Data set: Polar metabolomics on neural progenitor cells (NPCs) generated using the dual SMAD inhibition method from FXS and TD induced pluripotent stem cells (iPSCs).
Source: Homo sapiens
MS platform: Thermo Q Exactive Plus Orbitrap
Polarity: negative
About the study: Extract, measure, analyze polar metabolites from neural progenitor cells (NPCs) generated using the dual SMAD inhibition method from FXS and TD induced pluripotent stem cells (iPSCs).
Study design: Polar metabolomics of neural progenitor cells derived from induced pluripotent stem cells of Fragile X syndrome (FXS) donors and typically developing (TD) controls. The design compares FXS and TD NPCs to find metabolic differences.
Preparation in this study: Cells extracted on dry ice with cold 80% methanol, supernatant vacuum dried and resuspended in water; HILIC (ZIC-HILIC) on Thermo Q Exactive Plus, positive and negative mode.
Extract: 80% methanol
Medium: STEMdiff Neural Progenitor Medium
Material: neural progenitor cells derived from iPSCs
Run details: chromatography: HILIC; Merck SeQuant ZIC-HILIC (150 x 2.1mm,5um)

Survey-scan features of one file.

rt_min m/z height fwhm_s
7.67 158.081 1.9e5 21
7.67 170.832 1.7e5 7
7.67 136.862 1.5e5 6
7.67 238.128 1.3e5 38
7.67 260.980 1.2e5 4
7.67 313.956 1.2e5 6
7.68 369.121 1.6e5 13
7.70 197.807 6.3e5 9
7.70 132.867 5.1e5 47
7.70 195.810 4.5e5 9
7.70 199.804 3.2e5 7
7.70 134.864 2.4e5 31
7.70 366.058 1.8e5 7
7.72 94.003 4.5e5 9
7.72 74.992 1.7e5 31
7.74 293.010 3.4e5 15
7.74 185.111 1.5e5 16
7.77 176.009 7.7e5 10
7.77 142.050 6.6e5 24
7.77 119.060 4.3e5 9
7.77 176.082 3.2e5 7
7.77 155.035 2.8e5 11
7.77 178.006 2.7e5 9
7.77 117.045 2.5e5 9
7.77 187.073 2.3e5 11
7.77 190.062 2.1e5 6
7.77 200.053 1.9e5 7
7.77 172.070 1.9e5 7
7.77 155.045 1.9e5 9
7.77 103.039 1.8e5 14
7.77 144.019 1.8e5 10
7.77 170.046 1.7e5 13
7.77 143.070 1.7e5 17
7.77 158.054 1.7e5 9
7.77 194.057 1.6e5 7
7.77 158.030 1.6e5 9
7.77 295.007 1.5e5 14
7.77 201.089 1.4e5 10
7.77 164.071 1.3e5 13
7.77 199.097 1.3e5 27
7.77 135.038 1.2e5 6
7.77 187.081 1.2e5 7
7.77 119.043 1.1e5 10
7.77 281.073 1.2e5 6
7.79 160.060 1.0e6 11
7.79 171.102 2.3e5 27
7.79 83.012 2.0e5 50
7.79 115.029 1.9e5 7
7.79 197.082 1.9e5 7
7.79 211.001 1.8e5 10
7.79 242.052 1.7e5 6
7.79 144.066 1.3e5 14
7.79 164.065 1.2e5 9
7.79 123.066 1.2e5 7
7.79 259.079 1.2e5 7
7.79 212.053 1.2e5 7
7.80 259.091 6.0e5 7
7.81 292.017 2.9e5 10
7.81 72.008 2.8e5 24
7.82 347.075 5.3e5 11
7.82 299.025 2.0e5 10
7.84 193.065 8.0e5 10
7.84 664.119 1.5e5 13
7.84 305.104 1.4e5 10
7.84 377.002 1.2e5 10
7.84 292.067 1.2e5 9
7.84 383.100 4.9e5 10
7.86 271.103 8.0e5 7
7.86 306.100 4.7e5 10
7.86 211.083 3.8e5 13
7.86 141.979 1.4e5 8
7.86 249.109 1.4e5 10
7.86 382.104 1.3e5 10
7.87 310.078 2.5e5 10
7.87 353.090 2.4e5 9
7.89 188.020 6.4e5 10
7.89 357.142 6.2e5 11
7.89 190.017 2.4e5 8
7.89 397.116 1.5e5 10
7.89 247.040 1.3e5 14
7.91 366.109 9.0e5 17
7.91 245.043 5.0e5 12
7.91 254.015 1.7e5 23
7.91 292.073 3.3e5 10
7.91 294.069 1.2e5 10
7.93 138.066 1.0e6 13
7.93 137.035 8.3e5 14
7.93 146.035 7.9e5 11
7.93 256.096 7.0e5 10
7.93 94.003 6.8e5 6
7.93 164.046 6.4e5 11
7.93 197.021 6.1e5 10
7.93 134.071 5.9e5 21
7.93 117.020 4.9e5 10
7.93 196.062 4.8e5 20
7.93 132.019 4.0e5 11
7.93 193.072 3.3e5 14
7.93 84.019 3.3e5 7
7.93 89.013 3.2e5 13
7.93 158.071 2.8e5 20
7.93 76.003 2.7e5 7
7.93 72.992 2.6e5 32
7.93 203.057 2.5e5 11
7.93 79.029 2.3e5 6
7.93 207.088 2.3e5 11
7.93 220.084 2.3e5 7
7.93 212.057 2.2e5 11
7.93 123.030 2.2e5 8
7.93 182.056 2.2e5 6
7.93 155.045 2.1e5 7
7.93 180.077 2.1e5 27
7.93 168.040 2.1e5 8
7.93 219.088 2.1e5 7
7.93 189.041 2.0e5 10
7.93 149.054 1.9e5 6
7.93 93.044 1.9e5 18
7.93 137.054 1.7e5 10
7.93 164.065 1.7e5 10
7.93 126.019 1.6e5 11
7.93 141.066 1.6e5 17
7.93 153.066 1.3e5 8
7.93 192.988 1.3e5 8
7.93 96.044 1.3e5 18
7.93 123.066 1.2e5 6
7.94 242.080 5.0e5 11
7.96 187.062 9.9e5 11
7.96 310.126 7.9e5 11
7.96 119.024 7.8e5 13
7.96 214.073 6.5e5 13
7.96 112.050 5.6e5 25
7.96 185.082 5.1e5 52
7.96 133.059 4.5e5 13
7.96 135.019 3.7e5 11
7.96 169.051 3.6e5 11
7.96 211.073 3.5e5 11
7.96 199.062 3.3e5 11
7.96 162.030 3.3e5 11
7.96 176.046 3.2e5 10
7.96 78.958 3.1e5 18
7.96 142.040 3.1e5 13
7.96 155.035 3.0e5 10
7.96 158.035 2.9e5 18
7.96 190.061 2.4e5 11
7.96 190.035 2.4e5 35
7.96 215.093 2.3e5 11
7.96 185.046 2.2e5 11
7.96 158.053 2.1e5 7
7.96 115.029 2.0e5 14
7.96 141.029 1.9e5 30
7.96 182.046 1.9e5 11
7.96 144.019 1.9e5 10
7.96 164.057 1.8e5 6
7.96 137.071 1.8e5 10
7.96 108.032 1.8e5 10
7.96 226.048 1.7e5 10
7.96 172.070 1.7e5 8
7.96 147.055 1.6e5 6
7.96 174.041 1.6e5 7
7.96 216.052 1.5e5 10
7.96 256.084 1.3e5 10
7.98 85.028 4.8e5 51
7.98 176.063 2.3e5 8
7.98 103.998 2.3e5 33
7.98 182.963 1.5e5 20
7.98 351.090 1.4e5 8
7.98 135.970 1.3e5 20
7.98 329.108 3.6e5 8
8.00 179.055 8.3e5 23
8.00 198.038 2.9e5 10
8.00 433.160 2.5e5 10
8.00 91.039 2.0e5 27
8.00 268.104 1.7e5 6
8.00 177.053 1.6e5 8
8.00 234.015 1.4e5 10
8.00 328.117 1.2e5 12
8.03 71.012 7.3e5 35
8.03 210.078 6.3e5 13
8.03 172.051 2.3e5 10
8.03 140.034 2.0e5 14
8.03 197.083 2.0e5 8
8.03 170.046 1.9e5 11
8.03 160.070 1.6e5 10
8.03 359.008 1.3e5 11
8.03 547.169 1.8e5 12
8.05 363.110 9.2e5 10
8.05 156.066 4.1e5 11
8.05 187.072 3.7e5 13
8.05 237.055 2.8e5 11
8.05 375.102 2.7e5 7
8.05 112.076 2.1e5 8
8.05 382.551 2.1e5 8
8.05 242.991 2.0e5 10
8.05 90.970 1.9e5 28
8.05 294.029 1.9e5 10
8.05 95.060 1.8e5 27
8.05 143.070 1.7e5 11
8.05 125.023 1.4e5 17
8.05 359.121 1.4e5 8
8.05 261.064 1.3e5 7
8.05 279.034 2.6e5 13
